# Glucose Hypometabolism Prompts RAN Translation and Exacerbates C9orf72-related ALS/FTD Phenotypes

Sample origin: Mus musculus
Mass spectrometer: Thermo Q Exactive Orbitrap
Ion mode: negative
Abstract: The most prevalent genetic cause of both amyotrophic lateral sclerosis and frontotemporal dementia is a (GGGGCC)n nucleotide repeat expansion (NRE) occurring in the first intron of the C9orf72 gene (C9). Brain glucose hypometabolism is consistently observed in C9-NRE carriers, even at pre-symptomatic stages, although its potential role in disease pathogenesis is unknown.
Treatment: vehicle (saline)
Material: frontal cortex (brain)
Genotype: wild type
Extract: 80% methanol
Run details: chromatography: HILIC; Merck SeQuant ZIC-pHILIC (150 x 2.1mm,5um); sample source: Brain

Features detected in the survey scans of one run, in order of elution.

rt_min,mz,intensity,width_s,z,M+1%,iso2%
11.55,185.056,6.2e4,7,-,-,-
11.55,195.051,5.8e4,5,-,-,-
11.55,273.986,5.7e4,6,-,-,-
11.55,88.012,3.5e4,19,-,-,-
11.57,144.066,3.0e5,5,-,-,-
11.57,269.088,2.0e5,14,-,-,-
11.57,463.049,1.2e5,13,-,-,-
11.57,465.064,1.0e5,7,-,-,-
11.57,378.072,1.0e5,11,-,-,-
11.57,396.082,8.6e4,11,-,-,-
11.57,308.098,8.4e4,12,-,-,-
11.57,312.093,8.2e4,12,-,-,-
11.57,301.052,7.4e4,17,-,-,-
11.57,152.035,6.8e4,6,-,-,-
11.57,436.038,6.1e4,5,-,-,-
11.57,171.077,2.8e4,20,-,-,-
11.59,116.035,3.4e5,52,-,-,-
11.59,273.050,2.7e5,10,-,-,-
11.59,287.064,1.6e5,11,-,-,-
11.59,188.046,1.5e5,6,-,-,-
11.59,414.056,1.2e5,8,-,-,-
11.59,447.095,1.1e5,12,-,-,-
11.59,128.040,6.4e4,13,-,-,-
11.59,113.035,5.7e4,20,-,-,-
11.59,206.030,5.4e4,20,-,-,-
11.59,415.123,5.1e4,7,-,-,-
11.59,184.061,4.9e4,12,-,-,-
11.61,422.050,2.3e5,7,-,-,-
11.61,207.051,2.0e5,37,-,-,-
11.61,163.025,9.3e4,20,-,-,-
11.61,151.061,7.6e4,13,-,-,-
11.61,123.056,6.1e4,17,-,-,-
11.61,726.070,4.9e4,5,-,-,-
11.61,164.035,4.6e4,11,-,-,-
11.61,154.051,4.4e4,13,-,-,-
11.61,162.041,4.2e4,12,-,-,-
11.61,217.082,3.9e4,11,-,-,-
11.61,256.991,3.4e4,17,-,-,-
11.63,144.066,4.1e5,5,-,-,-
11.63,145.050,4.0e5,13,1,11,-
11.63,170.046,3.8e5,10,-,-,-
11.63,243.062,2.5e5,12,-,-,-
11.63,219.978,2.1e5,10,-,-,-
11.63,278.034,1.9e5,17,-,-,-
11.63,444.031,1.6e5,7,-,-,-
11.63,704.087,1.2e5,6,-,-,-
11.63,563.068,1.2e5,6,-,-,-
11.63,380.083,1.2e5,10,-,-,-
11.63,189.053,9.4e4,8,-,-,-
11.63,159.030,9.4e4,8,-,-,-
11.63,162.020,8.6e4,20,-,-,-
11.63,175.988,8.3e4,8,-,-,-
11.63,166.022,7.6e4,12,-,-,-
11.63,247.093,6.6e4,6,-,-,-
11.63,146.024,6.5e4,24,-,-,-
11.63,377.119,5.3e4,6,-,-,-
11.63,388.068,5.2e4,6,-,-,-
11.63,278.088,4.9e4,13,-,-,-
11.63,112.015,4.3e4,12,-,-,-
11.65,275.125,3.0e5,8,-,-,-
11.65,217.989,2.7e5,10,-,-,-
11.65,237.989,1.3e5,8,-,-,-
11.65,845.106,9.6e4,5,-,-,-
11.65,585.050,5.9e4,6,-,-,-
11.65,351.099,4.6e4,10,-,-,-
11.65,151.051,4.4e4,16,-,-,-
11.65,121.039,4.1e4,27,-,-,-
11.65,127.999,4.1e4,8,-,-,-
11.65,137.986,3.9e4,14,-,-,-
11.65,83.025,3.8e4,10,-,-,-
11.65,135.050,3.7e4,13,-,-,-
11.65,138.056,3.6e4,13,-,-,-
11.65,203.056,3.3e4,10,-,-,-
11.67,560.080,1.9e5,11,-,-,-
11.67,141.009,1.8e5,12,-,-,-
11.67,337.077,1.6e5,7,-,-,-
11.67,558.132,1.1e5,7,-,-,-
11.67,260.088,1.1e5,10,-,-,-
11.67,441.068,6.8e4,7,-,-,-
11.67,349.094,4.9e4,5,-,-,-
11.67,468.128,4.7e4,11,-,-,-
11.67,103.004,4.4e4,11,-,-,-
11.67,218.030,3.9e4,11,-,-,-
11.67,122.033,3.6e4,7,-,-,-
11.67,103.059,3.5e4,8,-,-,-
11.67,151.026,3.4e4,10,-,-,-
11.67,250.144,3.0e4,14,-,-,-
11.67,183.041,3.0e4,7,-,-,-
11.69,258.038,3.9e5,8,-,-,-
11.69,266.088,1.7e5,12,-,-,-
11.69,172.958,1.3e5,20,-,-,-
11.69,99.045,1.2e5,11,-,-,-
11.69,170.997,1.1e5,19,-,-,-
11.69,265.019,8.7e4,7,-,-,-
11.69,140.035,8.6e4,36,-,-,-
11.69,383.047,8.5e4,8,-,-,-
11.69,353.072,7.1e4,6,-,-,-
11.69,381.031,5.6e4,8,-,-,-
11.69,139.007,4.3e4,14,-,-,-
11.69,247.039,3.9e4,7,-,-,-
11.69,101.061,3.8e4,16,-,-,-
11.69,154.087,3.7e4,13,-,-,-
11.69,149.034,3.4e4,10,-,-,-
11.69,155.071,3.1e4,13,-,-,-
11.69,158.910,3.0e4,8,-,-,-
11.69,237.124,2.7e4,10,-,-,-
11.71,333.059,3.9e5,6,-,-,-
11.71,200.056,2.5e5,13,-,-,-
11.71,99.006,2.0e5,18,-,-,-
11.71,405.043,2.0e5,7,-,-,-
11.71,282.998,1.6e5,6,-,-,-
11.71,351.069,1.6e5,4,-,-,-
11.71,326.961,1.4e5,7,-,-,-
11.71,139.969,1.3e5,14,-,-,-
11.71,306.989,1.2e5,6,-,-,-
11.71,318.059,1.2e5,7,-,-,-
11.71,362.049,1.2e5,6,-,-,-
11.71,421.039,9.7e4,6,-,-,-
11.71,154.014,9.6e4,25,-,-,-
11.71,390.080,9.3e4,6,-,-,-
11.71,142.998,8.0e4,8,-,-,-
11.71,503.057,7.6e4,8,-,-,-
11.71,418.076,7.5e4,6,-,-,-
11.71,536.095,7.0e4,7,-,-,-
11.71,141.030,5.7e4,18,-,-,-
11.71,419.023,5.5e4,5,-,-,-
11.71,118.023,5.0e4,23,-,-,-
11.71,147.020,4.8e4,16,-,-,-
11.71,140.046,4.5e4,16,-,-,-
11.71,169.098,4.4e4,13,-,-,-
11.71,72.993,4.3e4,11,-,-,-
11.71,99.020,4.0e4,31,-,-,-
11.71,185.081,3.9e4,11,-,-,-
11.71,172.025,2.9e4,12,-,-,-
11.71,157.006,2.5e4,11,-,-,-
11.71,140.071,2.3e4,7,-,-,-
11.73,402.986,2.8e5,5,-,-,-
11.73,211.001,2.8e5,8,-,-,-
11.73,478.090,2.7e5,8,1,15,-
11.73,212.962,1.7e5,7,-,-,-
11.73,554.113,1.4e5,5,-,-,-
11.73,376.065,9.7e4,6,-,-,-
11.73,334.007,8.0e4,6,-,-,-
11.73,460.992,7.2e4,6,-,-,-
11.73,371.019,7.0e4,4,-,-,-
11.73,125.035,6.7e4,30,-,-,-
11.73,151.040,6.2e4,16,-,-,-
11.73,472.062,5.9e4,5,-,-,-
11.73,392.013,5.6e4,5,-,-,-
11.73,147.946,5.4e4,12,-,-,-
11.73,439.049,5.2e4,5,-,-,-
11.73,95.025,4.8e4,24,-,-,-
11.73,475.026,4.6e4,7,-,-,-
11.73,273.072,4.2e4,6,-,-,-
11.73,116.983,3.8e4,18,-,-,-
11.73,166.051,3.4e4,13,-,-,-
11.73,115.076,3.2e4,10,-,-,-
11.73,119.039,2.5e4,8,-,-,-
11.75,281.044,3.4e5,10,-,-,-
11.75,459.031,2.6e5,7,-,-,-
11.75,253.009,1.3e5,6,-,-,-
11.75,379.028,1.0e5,5,-,-,-
11.75,311.015,7.8e4,7,-,-,-
11.75,346.031,7.6e4,5,-,-,-
11.75,157.087,5.6e4,10,-,-,-
11.75,117.056,5.6e4,13,-,-,-
11.75,387.013,4.8e4,5,-,-,-
11.75,366.965,4.5e4,5,-,-,-
11.75,131.090,4.5e4,12,-,-,-
11.75,232.979,4.5e4,18,-,-,-
11.75,423.007,3.5e4,5,-,-,-
11.75,182.045,3.2e4,6,-,-,-
11.75,89.003,2.9e4,7,-,-,-
11.77,366.067,2.0e5,8,-,-,-
11.77,155.046,1.2e5,377,-,-,-
11.77,233.077,1.1e5,7,-,-,-
11.77,125.900,6.6e4,5,-,-,-
11.77,364.052,6.0e4,6,-,-,-
11.77,137.003,3.7e4,11,-,-,-
11.77,181.014,3.6e4,10,-,-,-
11.79,143.108,1.1e5,39,-,-,-
11.79,179.014,1.1e5,17,-,-,-
11.79,123.009,1.0e5,18,-,-,-
11.79,127.003,8.0e4,13,-,-,-
11.81,71.014,2.7e5,5,-,-,-
11.81,221.060,2.3e5,14,-,-,-
11.81,368.036,1.4e5,7,-,-,-
11.81,388.010,8.7e4,6,-,-,-
11.83,228.028,1.7e5,18,-,-,-
11.83,115.015,4.0e4,11,-,-,-
11.85,253.050,1.3e5,11,-,-,-
11.87,154.015,1.8e5,5,-,-,-
11.87,387.045,1.8e5,5,-,-,-
11.89,174.982,2.3e5,9,-,-,-
11.89,70.030,2.0e5,8,-,-,-
11.89,178.043,1.4e5,54,-,-,-
11.89,75.871,8.4e4,9,-,-,-
11.89,385.129,7.6e4,12,-,-,-
11.89,153.019,4.9e4,17,-,-,-
11.91,109.040,1.6e5,40,-,-,-
11.91,75.872,1.4e5,8,-,-,-
11.91,427.066,7.6e4,13,-,-,-
11.91,72.009,3.5e4,13,-,-,-
11.93,196.023,2.1e5,19,-,-,-
11.93,137.035,1.2e5,11,-,-,-
11.95,157.015,1.1e5,10,-,-,-
11.95,75.874,1.1e5,8,-,-,-
11.95,373.047,5.2e4,11,-,-,-
11.97,162.020,1.3e5,18,-,-,-
11.97,153.030,1.3e5,29,-,-,-
11.97,116.007,1.2e5,6,-,-,-
11.97,164.071,8.5e4,13,-,-,-
11.97,87.045,3.2e4,13,-,-,-
11.99,112.004,1.7e5,19,-,-,-
11.99,179.013,1.1e5,15,-,-,-
12.01,273.966,7.7e4,13,-,-,-
12.03,122.025,1.8e5,24,-,-,-
12.03,613.139,1.2e5,6,-,-,-
12.03,308.072,7.4e4,8,-,-,-
12.05,243.027,2.8e5,11,-,-,-
12.05,174.097,1.9e5,11,-,-,-
12.05,138.019,1.7e5,381,-,-,-
12.05,623.051,1.7e5,6,-,-,-
12.05,448.004,7.2e4,4,-,-,-
12.05,418.075,6.7e4,10,-,-,-
12.05,109.029,3.7e4,12,-,-,-
12.07,233.154,8.9e4,335,-,-,-
12.07,447.057,7.5e4,12,-,-,-
12.07,258.038,7.5e4,12,-,-,-
12.07,221.066,7.2e4,15,-,-,-
12.07,147.049,5.8e4,23,-,-,-
12.07,128.040,5.5e4,45,-,-,-
12.07,231.098,4.3e4,10,-,-,-
12.09,283.264,1.2e5,286,-,-,-
12.09,246.968,7.1e4,7,-,-,-
12.09,187.025,6.6e4,11,-,-,-
12.09,157.050,6.2e4,334,-,-,-
12.09,167.035,4.0e4,7,-,-,-
12.09,130.056,3.8e4,5,-,-,-
12.11,154.014,3.7e5,25,-,-,-
12.11,239.034,2.3e5,13,-,-,-
12.11,154.062,5.2e4,16,-,-,-
12.11,166.054,4.7e4,13,-,-,-
12.13,116.035,3.6e5,183,-,-,-
12.13,99.006,2.3e5,17,-,-,-
12.13,522.087,2.0e5,6,1,14,-
12.13,153.019,5.8e4,17,-,-,-
12.13,242.079,5.7e4,11,-,-,-
12.13,201.025,5.7e4,9,-,-,-
12.13,159.066,5.5e4,18,-,-,-
12.13,803.103,5.3e4,5,-,-,-
12.13,160.061,4.5e4,6,-,-,-
12.13,338.988,4.3e4,6,-,-,-
12.13,86.025,4.2e4,13,-,-,-
12.13,100.985,3.9e4,6,-,-,-
12.13,232.979,3.8e4,12,-,-,-
12.13,158.910,3.3e4,10,-,-,-
12.15,384.078,1.4e5,13,-,-,-
12.15,303.035,8.4e4,11,-,-,-
12.15,124.004,6.9e4,236,-,-,-
12.15,203.104,6.9e4,6,-,-,-
12.15,628.055,5.9e4,10,-,-,-
12.15,137.003,3.8e4,5,-,-,-
12.15,89.002,3.1e4,15,-,-,-
12.17,404.060,3.9e5,6,1,15,-
12.17,366.067,2.8e5,13,1,18,-
12.17,231.027,1.1e5,9,-,-,-
12.17,361.017,6.9e4,7,-,-,-
12.17,379.028,6.6e4,7,-,-,-
12.17,618.084,6.2e4,7,-,-,-
12.17,369.021,5.7e4,6,-,-,-
12.17,695.086,4.2e4,6,-,-,-
12.17,237.124,3.5e4,10,-,-,-
12.17,115.076,3.5e4,11,-,-,-
12.17,182.045,3.4e4,12,-,-,-
12.17,174.992,3.4e4,7,-,-,-
12.17,128.046,2.8e4,10,-,-,-
12.19,192.023,1.3e5,20,-,-,-
12.19,459.031,8.0e4,4,-,-,-
12.19,294.000,7.3e4,5,-,-,-
12.19,118.022,7.0e4,12,-,-,-
12.19,399.009,6.8e4,4,-,-,-
12.19,125.900,6.5e4,25,-,-,-
12.19,113.055,5.9e4,29,-,-,-
12.19,247.039,5.7e4,9,-,-,-
12.19,600.085,5.7e4,9,-,-,-
12.19,203.067,5.5e4,10,-,-,-
12.19,210.033,4.3e4,11,-,-,-
12.19,150.020,3.8e4,12,-,-,-
12.19,391.021,2.9e4,16,-,-,-
12.19,127.999,2.9e4,9,-,-,-
12.19,186.041,2.8e4,9,-,-,-
12.19,161.009,2.6e4,9,-,-,-
12.21,266.967,3.1e5,6,-,-,-
12.21,96.965,2.2e5,6,-,-,-
12.21,260.023,9.0e4,12,-,-,-
12.21,159.030,8.6e4,14,-,-,-
12.21,364.944,8.6e4,5,-,-,-
12.21,421.005,6.1e4,6,-,-,-
12.21,704.050,6.1e4,11,-,-,-
12.21,125.899,4.7e4,10,-,-,-
12.21,155.035,4.2e4,21,-,-,-
12.21,349.026,2.9e4,6,-,-,-
12.21,262.093,2.8e4,19,-,-,-
12.21,125.043,2.7e4,12,-,-,-
12.23,369.994,2.6e5,7,-,-,-
12.23,122.025,1.7e5,13,-,-,-
12.23,202.035,1.5e5,7,-,-,-
12.23,542.993,1.4e5,9,-,-,-
12.23,523.998,1.2e5,10,-,-,-
12.23,253.050,1.1e5,10,-,-,-
12.23,268.983,7.5e4,7,-,-,-
12.23,543.029,5.8e4,7,-,-,-
12.23,334.974,5.2e4,11,-,-,-
12.23,95.025,5.2e4,57,-,-,-
12.23,640.971,5.0e4,5,-,-,-
12.23,154.051,4.5e4,28,-,-,-
12.23,621.975,4.5e4,4,-,-,-
12.23,326.979,3.4e4,7,-,-,-
12.25,237.988,2.5e5,16,-,-,-
12.25,96.959,4.9e4,7,-,-,-
12.25,142.998,3.9e4,18,-,-,-
12.25,308.978,3.5e4,10,-,-,-
12.25,126.056,3.3e4,11,-,-,-
12.25,149.024,2.9e4,11,-,-,-
12.27,140.976,1.7e5,16,-,-,-
12.27,392.904,8.3e4,15,-,-,-
12.27,286.981,8.2e4,25,-,-,-
12.27,156.066,7.0e4,15,-,-,-
12.27,89.021,5.1e4,11,-,-,-
12.27,116.983,4.9e4,6,-,-,-
12.27,254.034,4.3e4,6,-,-,-
12.27,546.887,4.2e4,12,-,-,-
12.29,113.024,1.3e5,332,-,-,-
12.29,684.830,1.2e5,14,-,-,-
12.29,608.836,9.9e4,23,-,-,-
12.29,474.812,8.8e4,5,-,-,-
12.29,394.845,8.7e4,7,-,-,-
12.29,782.807,6.1e4,14,-,-,-
12.29,219.062,6.0e4,6,-,-,-
12.29,73.233,5.7e4,10,-,-,-
12.29,322.000,5.0e4,4,-,-,-
12.29,117.075,4.6e4,12,-,-,-
12.29,159.965,4.5e4,6,-,-,-
12.29,184.061,4.4e4,55,-,-,-
12.29,115.015,4.3e4,6,-,-,-
12.31,586.854,3.0e5,12,-,-,-
12.31,158.925,2.9e5,12,-,-,-
12.31,224.023,2.4e5,11,-,-,-
12.31,398.885,2.0e5,14,-,-,-
12.31,236.902,1.6e5,11,-,-,-
12.31,122.024,1.5e5,5,-,-,-
12.31,510.858,1.5e5,26,-,-,-
12.31,485.101,1.4e5,12,-,-,-
12.31,316.868,1.3e5,9,-,-,-
12.31,242.047,1.0e5,11,-,-,-
12.31,652.755,9.5e4,12,-,-,-
12.31,117.013,8.7e4,9,-,-,-
12.31,138.980,8.2e4,12,-,-,-
12.31,308.057,8.2e4,24,-,-,-
12.31,232.902,5.6e4,12,-,-,-
12.31,554.778,4.3e4,14,-,-,-
12.33,420.021,3.9e5,12,-,-,-
12.33,610.799,3.8e5,21,-,-,-
12.33,117.014,2.0e5,7,-,-,-
12.33,198.917,1.9e5,20,-,-,-
12.33,496.863,1.0e5,19,-,-,-
12.33,448.911,9.8e4,14,-,-,-
12.33,176.873,9.8e4,7,-,-,-
12.33,151.040,8.3e4,321,-,-,-
12.33,226.012,7.7e4,10,-,-,-
12.33,522.942,7.5e4,9,-,-,-
12.33,330.879,6.8e4,12,-,-,-
12.33,292.789,6.7e4,4,-,-,-
12.33,202.072,6.6e4,20,-,-,-
12.33,517.997,6.3e4,6,-,-,-
12.33,325.874,6.1e4,6,-,-,-
12.33,397.889,5.3e4,12,-,-,-
12.33,139.980,5.0e4,14,-,-,-
12.33,193.035,4.9e4,15,-,-,-
12.33,276.886,4.4e4,6,-,-,-
12.33,791.320,3.8e4,7,-,-,-
12.33,176.949,3.3e4,10,-,-,-
12.33,634.744,2.4e4,6,-,-,-
12.35,96.994,2.2e5,9,-,-,-
12.35,134.943,1.8e5,17,-,-,-
12.35,404.053,1.7e5,41,-,-,-
12.35,147.023,1.1e5,11,-,-,-
12.35,191.056,6.7e4,169,-,-,-
12.35,169.087,6.2e4,54,-,-,-
12.35,254.958,3.7e4,20,-,-,-
12.37,187.001,1.0e5,15,-,-,-
12.37,175.946,6.8e4,17,-,-,-
12.37,185.082,5.1e4,320,-,-,-
12.37,129.032,4.3e4,21,-,-,-
12.37,194.574,4.2e4,14,3,40,-
12.37,195.321,3.3e4,10,-,-,-
12.37,544.923,2.2e4,9,-,-,-
12.39,103.040,1.7e5,38,-,-,-
12.39,147.036,1.4e5,15,-,-,-
